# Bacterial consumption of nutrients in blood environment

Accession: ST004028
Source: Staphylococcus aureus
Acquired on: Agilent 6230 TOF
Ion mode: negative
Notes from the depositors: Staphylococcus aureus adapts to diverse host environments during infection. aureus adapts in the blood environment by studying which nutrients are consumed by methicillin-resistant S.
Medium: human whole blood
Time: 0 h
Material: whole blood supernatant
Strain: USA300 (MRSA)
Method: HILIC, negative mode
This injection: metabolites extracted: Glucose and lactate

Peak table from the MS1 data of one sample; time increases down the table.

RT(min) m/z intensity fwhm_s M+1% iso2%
19.41 1021.609 1.2e4 6 - -
19.41 466.873 7.9e3 27 - -
19.41 454.860 7.0e3 9 - -
19.45 1038.017 7.7e3 12 - -
19.46 111.861 1.3e4 24 - -
19.46 276.922 6.9e3 9 - -
19.46 195.938 6.2e3 17 - -
19.50 221.957 6.4e3 65 - -
19.51 90.132 1.7e4 24 - -
19.53 362.886 1.4e4 13 - -
19.53 532.834 6.5e3 16 - -
19.53 444.880 6.4e3 10 - -
19.55 456.867 6.4e3 82 - -
19.56 212.953 1.0e4 9 - -
19.58 438.879 9.5e3 145 - -
19.58 532.830 7.5e3 29 - -
19.58 318.927 6.7e3 38 - -
19.60 240.932 1.0e4 62 - -
19.60 446.880 7.2e3 57 - -
19.61 490.868 6.7e3 24 - -
19.63 506.868 6.8e3 14 - -
19.65 506.860 7.8e3 26 - -
19.66 1038.003 9.0e3 76 - -
19.66 436.878 6.8e3 16 - -
19.68 205.962 7.1e3 19 - -
19.68 530.825 6.2e3 27 - -
19.70 482.860 6.3e3 37 - -
19.70 195.939 6.3e3 17 - -
19.70 498.841 6.2e3 19 - -
19.73 444.890 7.3e3 20 - -
19.73 284.940 6.6e3 13 - -
19.73 252.936 6.4e3 34 - -
19.75 262.929 9.7e3 51 - -
19.75 211.957 8.9e3 23 - -
19.75 446.874 6.1e3 15 - -
19.75 116.927 6.1e3 14 - -
19.76 90.135 1.6e4 18 - -
19.78 360.885 6.2e3 36 - -
19.80 190.932 8.0e3 44 - -
19.81 236.948 7.5e3 17 - -
